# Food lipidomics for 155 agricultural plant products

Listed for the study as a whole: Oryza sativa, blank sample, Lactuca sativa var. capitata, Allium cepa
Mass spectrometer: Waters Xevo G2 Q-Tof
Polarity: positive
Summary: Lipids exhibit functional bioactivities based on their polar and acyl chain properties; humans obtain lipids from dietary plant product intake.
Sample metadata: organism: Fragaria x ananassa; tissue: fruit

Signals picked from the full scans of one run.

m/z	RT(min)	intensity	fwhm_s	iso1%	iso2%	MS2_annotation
895.676	7.14	6.7e3	9	66	22
1006.802	7.17	6.7e3	7	64	18
960.763	7.17	5.3e3	8	68	26
979.591	7.17	4.5e3	6	60	104
961.757	7.17	3.5e3	11	39	-
946.761	7.17	2.4e3	6	54	39
964.760	7.17	1.3e3	6	53	-
978.770	7.17	1.2e3	6	29	-
890.718	7.19	1.1e6	6	59	19
931.747	7.19	4.3e4	7	93	-
918.751	7.19	9.0e3	8	70	21
904.736	7.19	4.1e3	9	70	21
1020.822	7.19	3.4e3	8	50	33
911.650	7.19	2.4e3	9	64	21
889.773	7.19	1.4e3	7	-	-
873.697	7.19	1.1e3	8	80	-
1021.818	7.21	1.7e3	7	66	-
946.733	7.21	1.4e3	6	-	-
878.720	7.25	1.0e4	6	64	24
840.704	7.29	1.1e4	6	61	-	C53H94NO6+
914.779	7.29	3.0e3	8	65	-
915.764	7.29	1.6e3	6	-	-
882.747	7.30	2.0e3	4	41	-
881.729	7.30	1.5e3	9	-	-
880.737	7.32	1.9e3	5	-	-
983.814	7.32	1.1e3	5	50	-
888.656	7.33	1.1e3	5	-	-
996.818	7.33	1.1e3	4	50	-
866.719	7.34	6.7e4	5	65	20	TG 52:7, C55H92O6 [M+NH4]+
907.747	7.34	6.8e3	9	-	-
871.676	7.34	3.3e3	5	65	16
982.786	7.34	1.7e3	5	66	-
945.752	7.34	1.2e3	11	-	-
908.758	7.35	1.1e4	5	44	15
982.802	7.35	2.0e3	5	-	-
816.713	7.42	1.5e3	6	-	-
892.735	7.44	2.3e6	7	61	18	C57H98NO6+
933.763	7.44	5.9e4	8	83	-	C59H101N2O6+
894.097	7.44	3.2e4	4	-	-
1008.822	7.44	7.8e3	8	70	25
983.609	7.44	6.7e3	6	54	-
981.606	7.44	5.8e3	8	58	-
906.752	7.44	4.1e3	9	-	-
948.792	7.44	1.3e3	8	-	-
920.767	7.46	1.1e4	8	55	-
962.780	7.46	5.5e3	8	74	-
1022.840	7.46	4.8e3	11	65	22
875.717	7.46	3.0e3	8	-	-
971.780	7.46	1.3e3	10	-	-
913.668	7.48	2.2e3	8	48	26
972.771	7.48	1.4e3	10	-	-
897.694	7.50	5.9e3	11	60	-
854.720	7.50	3.7e3	7	59	-
880.735	7.53	2.4e4	7	62	21	C56H98NO6+
922.777	7.53	2.9e3	13	-	-
842.719	7.55	2.7e4	6	57	15	TG 50:5, C53H92O6 [M+NH4]+
704.633	7.55	4.0e3	8	-	-
884.757	7.55	3.3e3	8	36	-
918.748	7.55	2.5e3	6	-	-
873.693	7.61	5.2e3	6	50	13
910.771	7.62	1.6e4	8	59	8
984.826	7.62	3.6e3	6	62	20
939.781	7.62	2.1e3	8	-	-
890.660	7.62	1.5e3	8	31	-
942.781	7.62	1.3e3	8	-	-
391.283	7.62	1.2e3	4	-	-
909.764	7.64	1.5e4	8	-	-	C57H101N2O6+
998.837	7.64	1.6e3	5	-	-
868.734	7.67	3.7e5	7	60	21	TG 52:6, C55H94O6 [M+NH4]+
869.594	7.67	1.5e3	7	-	-
894.750	7.71	2.5e6	9	62	18
895.109	7.71	5.1e4	7	82	48
895.637	7.71	2.4e4	11	54	-
895.899	7.71	1.4e4	5	-	-
973.800	7.71	1.5e3	10	-	-
935.777	7.73	5.8e4	10	80	-
894.847	7.73	9.2e3	7	-	-
1010.835	7.73	7.2e3	8	66	25
983.622	7.73	5.5e3	9	62	107
964.794	7.73	4.9e3	10	77	36
1024.850	7.73	4.3e3	7	69	36
982.807	7.73	1.2e3	11	61	-
856.735	7.76	7.4e3	6	-	-
908.768	7.76	4.1e3	17	-	-
899.709	7.78	5.5e3	12	49	-
818.717	7.78	3.4e3	8	-	-
915.681	7.78	2.2e3	10	-	-
950.768	7.78	1.1e3	14	-	-
882.749	7.81	3.2e4	8	57	15	C56H100NO6+
920.767	7.81	1.8e4	6	62	-	C59H102NO6+
880.714	7.81	1.1e4	6	62	-
844.735	7.84	3.4e4	7	63	20	C53H98NO6+
924.782	7.84	2.3e3	16	-	-
707.650	7.84	1.7e3	8	-	-
962.801	7.84	1.4e3	8	63	-
766.644	7.86	7.4e3	7	-	-
875.706	7.90	5.0e3	11	-	-
1001.847	7.90	1.1e3	12	-	-
870.748	7.92	8.2e5	8	58	19	TG 52:5, C55H96O6 [M+NH4]+
911.777	7.92	3.0e4	11	92	-	C57H103N2O6+
987.824	7.92	3.6e3	14	22	14
959.620	7.92	2.3e3	8	-	-
962.620	7.92	1.3e3	9	-	-
896.763	7.99	2.3e6	9	61	18	C57H102NO6+
937.790	7.99	5.4e4	11	82	-	C59H105N2O6+
898.127	7.99	3.1e4	5	-	-
899.115	7.99	1.6e4	5	-	-
897.912	7.99	1.3e4	7	-	-
1012.846	7.99	7.8e3	11	64	-
985.633	7.99	5.5e3	7	57	109
1026.859	7.99	4.1e3	11	-	-
879.725	7.99	2.2e3	12	-	-
901.800	7.99	2.0e3	11	-	-
976.813	7.99	1.3e3	11	-	-
966.806	8.02	5.1e3	11	72	29
970.806	8.02	1.4e3	11	-	-
953.808	8.02	1.4e3	12	66	-
975.815	8.02	1.2e3	11	-	-
858.748	8.04	7.5e3	8	-	-
860.757	8.04	1.8e3	9	28	-
901.719	8.07	5.5e3	9	57	-
820.733	8.07	4.6e3	7	-	-
917.695	8.07	2.3e3	13	64	-
658.607	8.07	1.8e3	6	-	-
922.778	8.10	4.4e4	9	68	-	TG 56:7, C59H100O6 [M+NH4]+
884.764	8.14	2.1e4	9	66	26	C56H102NO6+
682.648	8.14	3.5e3	8	-	-
964.815	8.14	3.1e3	11	-	-
963.814	8.14	2.7e3	15	-	-
888.785	8.17	3.9e3	7	-	-
951.810	8.17	1.1e3	9	-	-
846.748	8.19	6.5e4	7	57	19	C53H100NO6+
910.778	8.19	5.3e3	18	53	-
877.721	8.19	5.2e3	11	-	-
893.695	8.19	1.6e3	11	-	-
1002.849	8.19	1.3e3	11	-	-
946.801	8.19	1.1e3	13	-	-
872.763	8.22	9.4e5	7	58	18
913.790	8.22	3.4e4	7	-	-
914.800	8.22	3.2e4	7	45	14
988.846	8.22	6.2e3	7	-	-
873.096	8.22	3.2e3	7	69	-
961.642	8.22	2.1e3	9	-	-
963.640	8.22	2.1e3	5	-	-
894.712	8.22	1.3e3	24	-	-
898.779	8.28	1.5e6	9	59	18	C57H104NO6+
900.145	8.28	9.0e3	8	-	-
900.669	8.28	6.3e3	8	-	-
899.929	8.28	5.0e3	9	-	-
987.651	8.28	3.7e3	9	65	97
881.758	8.28	2.3e3	9	38	25
899.028	8.28	2.2e3	9	-	-
898.497	8.28	1.9e3	9	-	-
978.843	8.28	1.4e3	14	43	-
939.806	8.31	4.4e4	12	89	-
1014.864	8.31	6.9e3	9	-	-
1028.877	8.31	3.4e3	11	73	-
1016.869	8.31	2.0e3	12	-	-
978.823	8.31	1.1e3	11	-	-
900.945	8.31	1.1e3	11	-	-
903.739	8.35	5.2e3	8	63	23
968.824	8.35	4.6e3	10	85	44
861.769	8.35	2.7e3	7	-	-
899.110	8.35	2.3e3	9	-	-
954.824	8.35	2.2e3	12	-	-
919.715	8.35	2.1e3	14	-	-
1030.900	8.35	1.1e3	14	-	-
972.814	8.35	1.1e3	11	36	-
986.834	8.38	1.1e3	14	55	-
926.806	8.40	2.5e4	8	33	11
965.823	8.40	4.9e3	12	-	-
822.755	8.40	2.1e3	10	-	-
966.834	8.42	5.6e3	11	-	-
953.830	8.42	1.4e3	12	-	-
886.781	8.45	1.8e4	9	63	-	TG 53:4, C56H100O6 [M+NH4]+
890.802	8.47	9.0e3	8	-	-
889.793	8.47	7.7e3	8	-	-
853.724	8.47	2.4e3	6	-	-
848.764	8.50	9.1e4	8	59	19	C53H102NO6+
912.798	8.50	4.2e3	12	-	-
952.823	8.50	1.6e3	18	-	-
1004.871	8.50	1.2e3	13	-	-
924.796	8.52	8.4e4	15	66	-	TG 56:6, C59H102O6 [M+NH4]+
879.737	8.52	3.7e3	7	-	-
888.799	8.52	2.5e3	5	-	-
991.866	8.52	2.4e3	7	39	-
945.825	8.52	2.1e3	9	-	-
874.780	8.55	4.2e5	7	60	20
915.807	8.55	2.1e4	10	87	-
900.795	8.62	6.3e5	9	61	20
942.832	8.62	2.8e4	11	47	-
941.822	8.62	2.8e4	11	-	-
690.615	8.62	7.7e3	9	55	12
914.811	8.62	3.3e3	12	-	-
901.651	8.62	2.3e3	11	-	-
921.725	8.62	1.8e3	13	85	-
991.671	8.62	1.6e3	11	68	-
395.367	8.65	4.7e3	11	-	-
1016.881	8.65	4.4e3	12	70	29
970.836	8.65	3.3e3	12	86	44
